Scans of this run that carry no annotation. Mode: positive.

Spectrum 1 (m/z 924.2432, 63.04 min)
(205.0480 : 3) (206.9707 : 10) (236.9713 : 100) (238.0009 : 31) (239.0765 : 31) (266.9615 : 3) (280.9715 : 5) (310.9833 : 20) (312.1189 : 6) (313.0757 : 9) (341.0087 : 4) (343.0083 : 3) (355.0488 : 5) (355.9692 : 3) (357.0714 : 5) (371.0273 : 9) (372.2385 : 7) (373.0282 : 5) (385.1112 : 4) (387.1602 : 4) (429.1040 : 11) (430.1015 : 4) (431.1285 : 6) (445.0930 : 5) (446.1355 : 3) (447.1095 : 6) (459.2101 : 4) (460.1586 : 3) (461.1671 : 3) (519.1973 : 3) (521.1956 : 3) (535.1541 : 4) (607.2709 : 6) (609.2008 : 6) (891.2635 : 3) (892.2317 : 5)

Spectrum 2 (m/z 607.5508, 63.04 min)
(135.1723 : 11) (136.0982 : 5) (137.0769 : 15) (138.1059 : 5) (149.1211 : 9) (150.1538 : 6) (151.1461 : 12) (152.0817 : 7) (163.1388 : 4) (165.0547 : 5) (239.2751 : 4) (247.2443 : 21) (248.1926 : 29) (249.2512 : 15) (250.2523 : 10) (265.1682 : 87) (266.2058 : 100) (267.1954 : 78) (268.1879 : 41) (269.3057 : 16) (293.3574 : 5) (294.2589 : 5) (321.2568 : 17) (322.3138 : 24) (323.3214 : 15) (324.3632 : 5) (325.3171 : 4) (339.2157 : 23) (341.2653 : 19) (342.3554 : 35) (343.2776 : 25) (515.6837 : 4) (532.5834 : 10) (533.5161 : 19) (551.3771 : 30) (589.5606 : 46)

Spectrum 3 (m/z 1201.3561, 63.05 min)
(547.3140 : 6) (553.4421 : 34) (565.5558 : 49) (574.3372 : 12) (591.4365 : 41) (619.4355 : 21) (629.2256 : 24) (630.7727 : 12) (706.6294 : 24) (758.7610 : 14) (794.8164 : 100) (841.6111 : 24) (928.6490 : 20) (947.2351 : 30) (1113.9884 : 24) (1128.3022 : 10) (1168.0767 : 24) (1170.1921 : 12) (1172.0807 : 12) (1183.1650 : 34) (1184.0845 : 28)

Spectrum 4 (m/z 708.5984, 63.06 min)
(184.0160 : 14) (184.9985 : 4) (185.9545 : 2) (261.1876 : 3) (262.1537 : 3) (317.2954 : 1) (382.3229 : 2) (383.2767 : 2) (384.2879 : 4) (385.3469 : 1) (409.2978 : 16) (410.2969 : 33) (411.3335 : 38) (412.3091 : 30) (413.3069 : 22) (436.3377 : 3) (437.2571 : 2) (489.4006 : 12) (490.3587 : 40) (491.3847 : 50) (492.3678 : 3) (493.4179 : 5) (517.4040 : 8) (518.4116 : 29) (519.4354 : 45) (520.4261 : 19) (521.5009 : 25) (574.4690 : 3) (575.5621 : 5) (603.5957 : 2) (663.4275 : 26) (672.5674 : 2) (673.5625 : 30) (690.5184 : 14) (691.5673 : 100) (692.7428 : 2)

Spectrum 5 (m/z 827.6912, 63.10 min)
(183.9680 : 100) (184.7971 : 3) (545.4954 : 1) (647.7324 : 1) (665.7054 : 3) (685.6454 : 6) (686.6160 : 92) (687.2598 : 5) (768.5950 : 2) (809.6577 : 27)

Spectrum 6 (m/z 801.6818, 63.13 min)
(184.0283 : 100) (185.0737 : 4) (573.5245 : 1) (601.6177 : 1) (659.7565 : 1) (660.6112 : 17) (783.0671 : 1) (783.7119 : 17)

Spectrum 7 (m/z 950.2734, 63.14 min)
(237.1580 : 28) (267.0286 : 13) (311.2068 : 29) (345.1792 : 14) (355.1231 : 15) (371.2041 : 15) (372.2906 : 14) (385.1516 : 23) (429.1572 : 42) (459.0910 : 19) (503.3022 : 32) (523.0868 : 20) (530.3903 : 18) (563.1246 : 14) (593.2919 : 14) (603.4089 : 22) (666.9908 : 13) (669.6062 : 22) (688.6559 : 19) (693.4779 : 28) (696.5553 : 13) (741.2319 : 22) (797.7256 : 18) (799.2675 : 13) (831.3038 : 13) (840.9535 : 14) (844.8167 : 14) (873.3103 : 51) (886.9441 : 13) (891.0862 : 17) (907.7495 : 28) (914.8759 : 14) (917.8518 : 62) (931.6598 : 30) (932.6189 : 100) (933.2861 : 31)

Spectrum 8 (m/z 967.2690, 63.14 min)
(237.1079 : 20) (340.8870 : 19) (356.3489 : 34) (361.3730 : 10) (384.1856 : 18) (387.2059 : 20) (398.2761 : 11) (549.3451 : 13) (551.5675 : 14) (561.4572 : 17) (567.6006 : 20) (575.6101 : 13) (606.6809 : 13) (612.5762 : 23) (638.7704 : 35) (660.7490 : 27) (665.8411 : 9) (670.3198 : 10) (687.6562 : 24) (705.5089 : 64) (712.5642 : 10) (728.5908 : 22) (746.1532 : 20) (771.8605 : 18) (794.9445 : 13) (803.8011 : 11) (804.5928 : 22) (812.8556 : 13) (844.8705 : 23) (850.8433 : 47) (890.2478 : 94) (890.9436 : 10) (907.7341 : 34) (909.9521 : 31) (949.3154 : 100) (950.0959 : 62)

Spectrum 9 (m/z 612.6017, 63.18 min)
(247.2715 : 1) (264.2065 : 100) (264.8458 : 5) (366.3433 : 5) (595.5872 : 2)

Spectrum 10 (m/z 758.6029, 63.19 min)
(183.9942 : 31) (221.0180 : 2) (265.0538 : 1) (266.1960 : 2) (280.9987 : 52) (281.9661 : 7) (294.3439 : 1) (299.0342 : 3) (339.2926 : 5) (340.9801 : 9) (341.9760 : 2) (355.0245 : 5) (364.2444 : 100) (365.1779 : 2) (367.2675 : 17) (369.2887 : 3) (390.2587 : 18) (392.2138 : 67) (395.3127 : 35) (396.2289 : 1) (415.0638 : 4) (420.2904 : 26) (429.0369 : 24) (430.1112 : 5) (446.3131 : 3) (503.0305 : 45) (504.0767 : 11) (617.5658 : 5) (699.5360 : 2) (740.6381 : 35) (741.6080 : 2)

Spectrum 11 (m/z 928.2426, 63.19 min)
(106.8608 : 1) (111.0797 : 1) (163.0595 : 2) (181.0679 : 1) (183.0649 : 1) (184.0716 : 6) (223.0622 : 5) (224.0625 : 2) (225.0570 : 4) (226.0577 : 1) (237.0774 : 100) (238.0780 : 54) (239.0739 : 93) (240.0750 : 29) (241.0706 : 14) (242.0723 : 2) (301.0588 : 1) (307.1972 : 1) (311.0962 : 4) (312.1002 : 3) (313.0930 : 6) (314.0917 : 2) (315.0862 : 1) (357.0648 : 2) (358.0638 : 1) (359.0530 : 2) (361.0252 : 2) (362.0205 : 1) (670.5936 : 2) (731.5518 : 1)

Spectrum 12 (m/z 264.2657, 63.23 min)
(67.0551 : 4) (79.0426 : 4) (99.0535 : 2) (109.1307 : 8) (124.1122 : 2) (125.1477 : 7) (135.0415 : 32) (137.9763 : 2) (152.1544 : 4) (154.1345 : 4) (163.1546 : 3) (165.0898 : 4) (178.1472 : 39) (192.1484 : 3) (194.0786 : 2) (203.0291 : 4) (204.0428 : 100) (205.1255 : 8) (206.2025 : 3) (207.1364 : 12) (221.2070 : 8) (222.1284 : 14) (222.8727 : 2) (246.2998 : 23) (247.1720 : 36)

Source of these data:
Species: Mus musculus
Run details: strain: C57BL/6J; method: LC-MS/MS lipidomics, HSS T3 column, Velos Orbitrap, positive mode; material: lung
Data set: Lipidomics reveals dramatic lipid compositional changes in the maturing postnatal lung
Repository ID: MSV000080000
